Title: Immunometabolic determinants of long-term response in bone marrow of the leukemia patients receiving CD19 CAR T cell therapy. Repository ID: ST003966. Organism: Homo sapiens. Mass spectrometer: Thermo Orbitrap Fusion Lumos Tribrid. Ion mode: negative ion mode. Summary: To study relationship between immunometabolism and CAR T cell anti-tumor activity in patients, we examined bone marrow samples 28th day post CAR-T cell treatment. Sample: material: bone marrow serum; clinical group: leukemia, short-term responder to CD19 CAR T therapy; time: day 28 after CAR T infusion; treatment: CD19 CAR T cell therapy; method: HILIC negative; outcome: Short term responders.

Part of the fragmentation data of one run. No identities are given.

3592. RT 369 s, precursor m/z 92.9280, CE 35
(59.013 | 100),
(60.017 | 10),
(65.014 | 11),
(92.928 | 35)

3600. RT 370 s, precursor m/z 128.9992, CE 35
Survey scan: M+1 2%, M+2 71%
(41.003 | 97),
(41.965 | 32),
(41.998 | 80),
(57.034 | 91),
(59.014 | 45),
(67.019 | 64),
(70.034 | 33),
(70.946 | 74),
(71.014 | 55),
(85.029 | 66),
(99.008 | 100),
(117.138 | 36)

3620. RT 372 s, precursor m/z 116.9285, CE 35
(99.925 | 100),
(116.928 | 55)

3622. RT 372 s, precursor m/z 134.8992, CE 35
(99.925 | 100)

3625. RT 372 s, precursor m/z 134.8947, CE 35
(99.925 | 70),
(134.894 | 100)

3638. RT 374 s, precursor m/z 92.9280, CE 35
(59.013 | 100),
(60.017 | 6),
(64.006 | 4),
(65.014 | 8),
(92.928 | 45)

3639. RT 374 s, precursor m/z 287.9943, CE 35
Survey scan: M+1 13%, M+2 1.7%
(59.013 | 100)

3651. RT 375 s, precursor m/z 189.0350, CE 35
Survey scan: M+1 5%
(49.907 | 43),
(59.013 | 64),
(61.988 | 100),
(79.022 | 39),
(87.044 | 41),
(94.925 | 51)

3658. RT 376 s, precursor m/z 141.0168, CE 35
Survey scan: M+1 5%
(59.013 | 100)

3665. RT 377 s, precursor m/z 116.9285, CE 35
(99.925 | 100),
(116.928 | 59)

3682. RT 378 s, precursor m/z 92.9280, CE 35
(59.013 | 100),
(60.017 | 7),
(64.006 | 4),
(65.014 | 10),
(92.927 | 46)

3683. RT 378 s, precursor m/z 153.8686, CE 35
(41.014 | 8),
(41.998 | 100),
(84.020 | 6),
(110.024 | 4),
(111.031 | 6),
(118.899 | 15),
(153.868 | 77)

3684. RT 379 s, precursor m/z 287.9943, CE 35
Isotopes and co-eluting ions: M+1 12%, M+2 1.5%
(59.013 | 100)

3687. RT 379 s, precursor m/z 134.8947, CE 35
(99.925 | 68),
(134.894 | 100)

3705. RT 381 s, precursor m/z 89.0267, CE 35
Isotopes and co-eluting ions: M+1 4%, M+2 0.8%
(41.003 | 42),
(43.019 | 100),
(89.024 | 57)

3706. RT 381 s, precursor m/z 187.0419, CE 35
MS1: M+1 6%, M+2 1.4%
(42.999 | 46),
(71.013 | 8),
(115.020 | 100),
(187.041 | 18)

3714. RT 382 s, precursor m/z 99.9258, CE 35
(59.013 | 100),
(99.925 | 13)

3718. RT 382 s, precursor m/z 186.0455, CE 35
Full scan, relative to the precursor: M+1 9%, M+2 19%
(42.003 | 44),
(71.013 | 8),
(114.024 | 100),
(115.020 | 5),
(186.045 | 22)

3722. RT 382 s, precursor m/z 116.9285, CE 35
(99.925 | 100),
(116.928 | 56)

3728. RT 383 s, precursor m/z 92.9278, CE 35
(59.013 | 100),
(60.017 | 5),
(65.014 | 6),
(92.928 | 29)

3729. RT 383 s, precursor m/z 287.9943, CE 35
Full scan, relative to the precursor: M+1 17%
(59.013 | 100)

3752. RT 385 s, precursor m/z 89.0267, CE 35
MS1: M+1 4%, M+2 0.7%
(41.003 | 35),
(43.019 | 100),
(89.024 | 59)

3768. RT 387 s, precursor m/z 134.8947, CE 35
(99.925 | 69),
(134.894 | 100)

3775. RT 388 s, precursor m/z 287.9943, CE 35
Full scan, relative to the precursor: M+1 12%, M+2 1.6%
(59.013 | 100)

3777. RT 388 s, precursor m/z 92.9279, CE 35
(59.013 | 100),
(60.017 | 6),
(65.014 | 6),
(92.927 | 19)

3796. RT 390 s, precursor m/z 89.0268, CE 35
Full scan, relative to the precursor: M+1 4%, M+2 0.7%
(41.003 | 32),
(43.019 | 100),
(89.024 | 56)

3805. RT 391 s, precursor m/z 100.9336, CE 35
(59.013 | 100),
(60.017 | 6),
(100.933 | 5)

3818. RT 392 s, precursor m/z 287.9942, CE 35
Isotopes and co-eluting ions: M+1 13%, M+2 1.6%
(59.013 | 100)

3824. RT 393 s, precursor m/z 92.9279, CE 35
(59.013 | 100),
(60.017 | 7),
(92.928 | 21)

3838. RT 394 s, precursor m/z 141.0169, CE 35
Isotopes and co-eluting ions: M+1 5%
(59.013 | 100)

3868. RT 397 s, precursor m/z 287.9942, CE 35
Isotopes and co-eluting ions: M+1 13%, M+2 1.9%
(59.013 | 100)

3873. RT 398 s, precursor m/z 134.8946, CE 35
(99.925 | 63),
(134.894 | 100)

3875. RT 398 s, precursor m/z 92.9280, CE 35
(59.013 | 100),
(60.017 | 7),
(65.014 | 4),
(92.927 | 8)

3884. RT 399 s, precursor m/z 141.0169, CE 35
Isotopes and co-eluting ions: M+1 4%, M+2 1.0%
(59.013 | 100)

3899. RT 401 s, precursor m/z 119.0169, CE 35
(59.013 | 100)

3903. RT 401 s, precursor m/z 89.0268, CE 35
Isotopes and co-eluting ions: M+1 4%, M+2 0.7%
(41.003 | 28),
(43.018 | 100),
(89.024 | 53)

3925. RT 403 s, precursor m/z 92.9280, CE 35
(59.013 | 100),
(60.017 | 6),
(65.014 | 7),
(92.928 | 10)

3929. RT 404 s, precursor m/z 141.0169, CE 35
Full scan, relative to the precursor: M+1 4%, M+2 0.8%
(59.013 | 100)

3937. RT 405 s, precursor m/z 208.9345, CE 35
(41.998 | 11),
(59.013 | 29),
(68.995 | 100),
(92.928 | 23),
(112.985 | 31),
(154.947 | 10),
(200.031 | 10)

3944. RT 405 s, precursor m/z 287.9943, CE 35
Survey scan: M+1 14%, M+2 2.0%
(59.013 | 100)
